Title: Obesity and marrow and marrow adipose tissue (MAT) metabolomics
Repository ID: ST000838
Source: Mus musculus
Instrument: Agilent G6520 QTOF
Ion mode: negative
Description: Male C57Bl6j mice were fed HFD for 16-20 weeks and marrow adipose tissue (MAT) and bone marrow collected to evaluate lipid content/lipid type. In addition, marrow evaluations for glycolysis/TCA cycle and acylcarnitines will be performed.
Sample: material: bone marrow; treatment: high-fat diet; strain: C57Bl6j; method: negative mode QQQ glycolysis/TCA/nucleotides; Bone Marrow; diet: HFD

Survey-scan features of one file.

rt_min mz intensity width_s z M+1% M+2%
0.63 621.321 1.4e3 11 1 45 53
0.64 585.343 2.3e3 8 1 42 -
0.64 253.218 1.3e3 25 - - -
0.71 249.974 1.3e3 19 - - -
0.89 287.913 1.2e3 47 - - -
1.02 249.976 1.2e3 23 - - -
1.11 134.895 1.3e3 15 - - -
1.21 249.976 1.3e3 26 - - -
1.27 585.345 2.1e3 10 1 52 -
1.27 621.322 1.4e3 11 1 39 48
1.49 168.990 1.7e3 5 - - -
1.51 671.272 1.8e3 6 1 35 38
1.52 536.508 1.4e3 7 - - -
1.54 695.314 1.2e3 8 1 60 -
1.56 415.308 2.5e3 6 - - -
1.56 59.014 1.5e3 10 - - -
1.59 828.581 1.2e3 11 1 54 55
1.61 843.563 1.2e3 12 - - -
1.62 816.547 4.4e3 11 1 58 -
1.62 840.565 2.7e3 11 1 58 -
1.62 844.570 1.4e3 11 1 50 40
1.64 792.541 3.7e3 8 - - -
1.64 794.547 3.1e3 10 - - -
1.64 768.537 1.9e3 6 - - -
1.64 802.570 1.8e3 10 1 52 -
1.64 778.563 1.8e3 7 1 35 -
1.64 819.558 1.6e3 9 - - -
1.65 437.270 2.1e3 5 - - -
1.65 566.381 1.3e3 5 - - -
1.65 561.334 1.3e3 6 - - -
1.67 604.328 1.5e3 16 - - -
1.67 502.259 1.4e3 10 - - -
1.69 249.035 3.3e3 11 - - -
1.69 602.336 2.0e3 7 - - -
1.69 345.090 1.4e3 7 - - -
1.70 208.935 3.8e3 9 - - -
1.70 325.021 2.4e3 7 - - -
1.70 288.911 2.0e3 7 - - -
1.70 210.932 1.7e3 9 - - -
1.70 274.053 1.4e3 9 - - -
1.70 339.035 1.4e3 7 - - -
1.72 286.913 3.7e3 7 - - -
1.72 160.842 1.3e3 6 - - -
1.72 258.921 1.2e3 6 - - -
1.74 172.958 4.1e3 9 - - -
1.74 195.812 1.9e3 10 - - -
1.74 162.839 1.7e3 4 - - -
1.74 154.947 1.5e3 9 - - -
1.74 488.278 1.5e3 7 - - -
1.74 306.077 1.4e3 17 - - -
1.74 648.284 1.3e3 6 - - -
1.74 501.260 1.3e3 6 - - -
1.74 486.254 1.2e3 14 - - -
1.74 199.806 1.2e3 8 - - -
1.74 407.278 1.1e3 10 - - -
1.74 134.892 1.1e3 7 - - -
1.75 461.271 3.1e3 15 - - -
1.75 197.808 2.3e3 10 - - -
1.75 515.281 1.8e3 11 - - -
1.75 539.260 1.3e3 9 - - -
1.75 639.318 1.1e3 13 - - -
1.77 527.269 2.0e3 22 - - -
1.77 495.244 1.7e3 8 - - -
1.77 525.254 1.4e3 15 - - -
1.79 842.567 3.6e3 7 - - -
1.79 453.221 1.6e3 24 1 39 -
1.79 481.227 1.5e3 9 - - -
1.79 470.257 1.5e3 15 - - -
1.79 463.276 1.5e3 18 - - -
1.79 866.584 1.5e3 6 - - -
1.79 511.261 1.3e3 11 - - -
1.79 509.247 1.3e3 25 - - -
1.79 763.578 1.3e3 5 - - -
1.79 491.262 1.2e3 13 - - -
1.79 697.352 1.1e3 9 - - -
1.80 542.343 4.5e3 30 - - -
1.80 544.345 3.1e3 29 - - -
1.80 409.237 3.0e3 15 - - -
1.80 584.361 2.9e3 16 - - -
1.80 566.383 2.8e3 21 1 38 -
1.80 518.321 2.6e3 9 - - -
1.80 503.279 2.1e3 24 - - -
1.80 529.288 2.0e3 24 - - -
1.80 471.241 1.8e3 24 - - -
1.80 457.233 1.8e3 9 - - -
1.80 472.249 1.3e3 19 - - -
1.80 479.236 1.1e3 9 - - -
1.80 493.247 1.1e3 8 - - -
1.82 540.366 4.7e3 19 - - -
1.82 504.299 1.4e3 10 - - -
1.82 423.187 1.3e3 17 - - -
1.82 397.197 1.1e3 6 - - -
1.82 419.225 1.1e3 9 - - -
1.84 487.284 4.2e3 24 - - -
1.84 695.317 4.0e3 16 1 51 -
1.84 489.279 2.5e3 27 - - -
1.84 513.283 1.9e3 18 - - -
1.84 497.250 1.4e3 19 - - -
1.85 483.234 1.1e3 11 - - -
1.87 501.277 1.2e3 14 - - -
1.89 790.553 3.5e3 14 1 41 -
1.89 239.063 2.8e3 18 - - -
1.89 868.604 2.6e3 8 - - -
1.89 866.589 2.6e3 9 1 48 -
1.89 687.545 2.3e3 16 1 51 -
1.89 752.546 2.1e3 11 - - -
1.89 384.312 1.6e3 18 - - -
1.89 814.557 1.6e3 8 - - -
1.89 769.536 1.4e3 16 - - -
1.89 776.578 1.3e3 15 - - -
1.89 386.326 1.2e3 9 - - -
1.90 802.580 4.3e3 8 1 45 82
1.90 826.596 3.7e3 8 1 53 89
1.90 778.573 3.4e3 12 1 52 -
1.90 844.583 3.3e3 13 1 52 42
1.90 795.549 2.8e3 16 - - -
1.90 904.274 2.8e3 16 1 38 47
1.90 223.029 2.8e3 18 - - -
1.90 864.576 2.6e3 8 1 50 -
1.90 365.249 2.5e3 16 - - -
1.90 796.551 2.5e3 12 1 48 -
1.90 313.098 2.3e3 12 - - -
1.90 852.613 2.2e3 7 1 60 40
1.90 165.042 2.0e3 22 - - -
1.90 598.522 2.0e3 11 - - -
1.90 764.538 1.9e3 16 1 53 -
1.90 671.473 1.9e3 12 1 43 -
1.90 767.533 1.8e3 22 - - -
1.90 754.549 1.8e3 10 - - -
1.90 419.237 1.7e3 15 - - -
1.90 806.577 1.7e3 9 - - -
1.90 642.491 1.7e3 9 1 48 -
1.90 744.560 1.6e3 11 - - -
1.90 734.536 1.6e3 9 1 63 64
1.90 814.549 1.5e3 17 1 50 -
1.90 544.449 1.5e3 15 - - -
1.90 324.292 1.4e3 14 - - -
1.90 653.494 1.2e3 11 - - -
1.90 758.571 1.1e3 20 - - -
1.90 362.277 1.1e3 6 - - -
1.92 766.534 3.8e3 14 1 54 -
1.92 780.563 3.8e3 12 1 50 53
1.92 577.346 3.6e3 26 - - -
1.92 600.514 3.3e3 16 1 43 59
1.92 671.276 3.0e3 10 1 52 -
1.92 570.467 3.0e3 17 1 42 -
1.92 699.511 2.6e3 5 1 50 -
1.92 365.244 2.5e3 9 - - -
1.92 411.189 1.8e3 10 - - -
1.92 673.482 1.7e3 19 - - -
1.92 742.542 1.7e3 19 1 54 -
1.92 360.264 1.5e3 15 - - -
1.92 299.152 1.5e3 12 - - -
1.92 756.548 1.4e3 19 - - -
1.92 675.487 1.4e3 10 - - -
1.92 564.353 1.4e3 13 - - -
1.92 564.533 1.3e3 13 - - -
1.92 788.536 1.3e3 19 - - -
1.92 553.310 1.3e3 10 - - -
1.92 659.497 1.2e3 17 - - -
1.92 309.222 1.1e3 5 - - -
1.94 253.218 4.7e3 15 1 21 -
1.94 303.234 4.7e3 14 1 21 -
1.94 285.223 4.4e3 13 - - -
1.94 445.369 4.2e3 13 1 37 -
1.94 437.275 3.8e3 17 - - -
1.94 680.576 3.1e3 15 1 57 -
1.94 461.360 2.6e3 15 1 48 -
1.94 341.306 2.6e3 15 - - -
1.94 646.616 2.3e3 12 1 52 -
1.94 697.483 2.2e3 16 - - -
1.94 336.328 1.9e3 14 - - -
1.94 227.202 1.8e3 22 - - -
1.94 723.501 1.7e3 16 - - -
1.94 455.222 1.7e3 15 - - -
1.94 644.596 1.7e3 6 - - -
1.94 721.482 1.6e3 20 - - -
1.94 534.490 1.6e3 10 1 49 -
1.94 315.291 1.6e3 14 - - -
1.94 695.462 1.6e3 18 1 66 -
1.94 297.048 1.6e3 19 - - -
1.94 564.539 1.6e3 14 - - -
1.94 830.590 1.5e3 16 - - -
1.94 722.499 1.4e3 9 - - -
1.94 706.637 1.4e3 7 - - -
1.94 343.321 1.4e3 16 - - -
1.94 307.192 1.3e3 11 - - -
1.94 375.205 1.3e3 11 - - -
1.94 427.206 1.3e3 12 - - -
1.94 822.567 1.3e3 12 - - -
1.94 552.328 1.3e3 21 - - -
1.94 387.205 1.2e3 11 - - -
1.94 869.608 1.2e3 12 - - -
1.94 730.563 1.2e3 5 - - -
1.94 298.275 1.2e3 16 - - -
1.94 770.551 1.2e3 10 - - -
1.94 552.501 1.1e3 10 - - -
1.95 541.364 2.4e3 23 - - -
1.95 418.115 1.8e3 21 - - -
1.95 299.148 1.8e3 11 - - -
